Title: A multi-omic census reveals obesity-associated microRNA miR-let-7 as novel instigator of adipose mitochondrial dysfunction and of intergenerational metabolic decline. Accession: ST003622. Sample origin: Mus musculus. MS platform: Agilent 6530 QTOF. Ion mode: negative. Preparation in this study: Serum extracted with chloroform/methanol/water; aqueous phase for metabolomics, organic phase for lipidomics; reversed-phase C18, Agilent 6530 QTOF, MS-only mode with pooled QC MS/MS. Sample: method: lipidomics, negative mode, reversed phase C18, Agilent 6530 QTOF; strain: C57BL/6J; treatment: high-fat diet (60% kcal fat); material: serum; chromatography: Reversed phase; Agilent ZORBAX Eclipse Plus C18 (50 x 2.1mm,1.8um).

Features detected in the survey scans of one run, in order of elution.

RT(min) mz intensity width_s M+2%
0.10 335.040 1.2e3 9 -
0.13 218.935 1.7e3 12 -
0.13 255.013 1.1e3 9 -
0.14 233.029 1.5e3 2 -
0.14 430.160 1.4e3 12 -
0.14 417.323 1.2e3 8 -
0.16 455.109 1.4e3 10 -
0.17 423.149 1.5e3 5 -
0.18 232.979 1.7e3 8 -
0.19 233.032 1.6e3 2 -
0.19 403.131 1.2e3 4 -
0.19 301.008 1.2e3 10 -
0.19 203.028 1.2e3 5 -
0.19 279.236 1.7e3 7 -
0.20 475.216 1.2e3 7 -
0.21 197.054 1.1e3 8 -
0.22 195.088 1.3e3 8 -
0.23 217.126 2.3e3 8 -
0.23 309.176 2.0e3 9 -
0.23 306.031 1.6e3 10 -
0.24 155.003 1.7e3 5 -
0.24 219.009 1.3e3 13 -
0.25 633.038 1.1e3 3 -
0.27 489.278 1.2e3 5 -
0.27 483.141 1.1e3 5 -
0.28 454.121 2.4e3 7 -
0.28 401.137 2.0e3 14 -
0.28 234.981 1.4e3 5 -
0.28 785.010 1.1e3 8 -
0.30 1040.031 1.7e3 3 -
0.31 656.885 3.6e3 29 -
0.31 928.833 2.0e3 23 -
0.53 1036.250 1.3e3 3 -
0.54 384.937 3.5e3 28 -
0.62 233.032 3.5e3 33 -
0.65 113.074 1.8e3 5 -
0.70 982.990 1.8e3 37 -
0.72 1036.993 3.5e3 29 -
0.72 958.970 2.2e3 27 -
0.76 341.115 1.8e3 3 -
0.76 401.137 1.7e3 5 -
0.77 421.160 2.8e3 10 -
0.77 456.999 2.1e3 5 -
0.77 539.000 1.4e3 6 -
0.77 301.008 1.3e3 4 -
0.77 340.127 1.2e3 4 -
0.77 871.519 2.1e3 3 41
0.77 121.034 1.9e3 5 -
0.77 607.360 1.7e3 2 -
0.77 311.175 1.5e3 2 -
0.77 219.009 1.4e3 5 -
0.77 227.205 1.3e3 5 -
0.77 96.972 1.2e3 5 -
0.78 409.262 3.1e3 4 -
0.78 197.052 2.0e3 5 -
0.78 453.288 1.6e3 3 -
0.78 563.335 1.4e3 2 -
0.78 300.012 1.2e3 4 -
0.78 138.024 1.2e3 4 -
0.78 386.237 1.2e3 3 -
0.78 939.586 1.1e3 3 -
0.79 143.026 2.9e3 6 -
0.79 543.354 2.8e3 5 -
0.79 374.996 2.6e3 5 -
0.79 134.868 2.2e3 5 -
0.79 132.871 1.7e3 5 -
0.79 257.178 1.6e3 4 -
0.79 501.300 1.6e3 3 -
0.79 373.176 1.5e3 3 -
0.79 249.153 1.3e3 4 -
0.79 621.310 1.2e3 3 -
0.80 217.125 2.4e3 5 -
0.80 113.992 2.0e3 6 -
0.80 620.301 1.6e3 3 -
0.80 403.214 1.6e3 3 -
0.80 777.469 1.4e3 3 -
0.80 255.013 1.2e3 5 -
0.81 353.209 2.7e3 3 -
0.81 197.966 2.7e3 12 -
0.81 295.230 2.6e3 4 -
0.81 407.194 2.0e3 3 -
0.81 269.217 1.6e3 5 -
0.81 686.319 1.6e3 3 -
0.81 209.007 1.3e3 5 -
0.81 256.238 1.3e3 4 -
0.81 376.104 1.3e3 5 -
0.81 341.121 1.2e3 4 -
0.81 507.277 1.2e3 3 -
0.81 622.309 1.2e3 4 -
0.81 417.321 1.1e3 5 -
0.82 421.244 2.4e3 2 -
0.82 224.028 2.1e3 5 -
0.82 327.186 1.8e3 2 -
0.82 375.186 1.7e3 4 -
0.82 527.319 1.6e3 4 -
0.82 291.014 1.5e3 5 -
0.82 499.329 1.3e3 4 -
0.82 585.331 2.9e3 17 -
0.82 377.158 2.9e3 4 -
0.82 526.314 2.8e3 7 -
0.82 405.192 2.3e3 2 -
0.82 151.002 1.8e3 5 -
0.82 234.981 1.8e3 7 -
0.82 415.308 1.5e3 6 -
0.82 283.268 1.4e3 3 -
0.82 359.001 1.3e3 5 -
0.83 962.025 3.5e3 4 -
0.83 733.436 1.7e3 2 -
0.85 1246.186 2.4e3 3 -
0.86 1186.147 2.4e3 5 -
0.86 1258.204 1.6e3 2 -
0.87 1214.183 1.8e3 6 -
0.87 1198.183 1.4e3 5 -
0.87 1226.215 1.3e3 5 -
0.87 1024.040 3.4e3 5 -
0.87 337.210 2.9e3 6 -
0.87 1051.946 2.4e3 5 -
0.87 172.145 1.4e3 6 -
0.87 1031.972 1.2e3 3 -
0.88 157.002 2.8e3 3 -
0.88 1116.137 2.8e3 4 -
0.88 1092.140 2.2e3 3 -
0.88 1077.985 1.3e3 4 -
0.89 1064.028 1.6e3 6 -
0.89 645.386 1.5e3 9 -
0.89 601.352 1.4e3 3 -
0.90 600.335 2.5e3 9 -
0.90 183.141 1.7e3 4 -
0.90 570.339 1.5e3 3 -
0.91 381.234 3.1e3 5 -
0.91 988.661 3.1e3 2 -
0.91 538.999 1.5e3 8 -
0.91 335.147 1.5e3 2 -
0.91 61.991 3.3e3 13 -
0.91 689.179 2.8e3 9 -
0.91 545.017 2.2e3 13 -
0.91 425.263 2.0e3 4 -
0.91 209.007 1.8e3 2 -
0.91 417.040 1.2e3 4 -
0.91 335.219 1.1e3 3 -
0.91 464.017 1.1e3 7 -
0.92 401.135 2.2e3 3 -
0.92 375.000 1.5e3 5 -
0.92 422.141 1.5e3 7 -
0.92 551.033 1.2e3 4 -
0.92 132.871 1.1e3 16 -
0.93 341.115 2.8e3 9 -
0.93 116.975 2.8e3 13 -
0.93 267.199 2.6e3 5 -
0.93 151.002 2.2e3 16 -
0.93 373.012 2.1e3 5 -
0.93 349.201 2.0e3 4 -
0.93 509.291 2.0e3 6 -
0.93 634.338 1.8e3 7 -
0.93 421.194 1.7e3 5 -
0.93 340.127 1.6e3 5 -
0.93 586.339 1.5e3 4 -
0.93 359.005 1.2e3 4 -
0.93 449.000 1.1e3 4 -
0.93 355.208 1.1e3 2 -
0.94 291.011 2.9e3 10 -
0.94 469.033 2.9e3 7 -
0.94 295.229 2.6e3 5 -
0.94 421.205 2.3e3 4 -
0.94 601.357 1.9e3 5 -
0.94 306.031 1.8e3 5 -
0.94 577.323 1.7e3 5 -
0.94 456.998 1.3e3 11 -
0.94 482.155 1.2e3 3 -
0.94 385.216 1.1e3 3 -
0.95 253.035 2.9e3 18 -
0.95 335.037 2.4e3 10 -
0.95 375.183 2.3e3 10 -
0.95 777.496 1.4e3 7 -
0.95 233.030 1.4e3 4 -
0.95 365.036 1.2e3 16 -
0.95 450.266 1.2e3 6 -
0.95 298.249 1.2e3 9 -
0.96 388.258 3.4e3 3 -
0.96 276.995 2.5e3 17 -
0.96 753.190 2.1e3 6 -
0.96 633.404 1.9e3 4 -
0.96 496.297 1.5e3 2 -
0.96 653.303 1.4e3 6 -
0.96 231.056 1.4e3 4 -
0.96 220.084 1.2e3 2 -
0.96 377.230 1.2e3 2 -
0.96 101.007 2.5e3 7 -
0.96 283.034 2.2e3 6 -
0.96 271.230 1.7e3 9 -
0.96 138.024 1.6e3 14 -
0.96 900.341 1.6e3 9 -
0.96 203.034 1.5e3 36 -
0.96 566.320 1.5e3 2 -
0.96 674.412 1.3e3 6 -
0.96 480.299 1.1e3 6 -
0.97 379.248 3.0e3 11 -
0.97 818.339 2.2e3 11 -
0.97 824.357 2.0e3 10 -
0.97 415.308 1.7e3 33 -
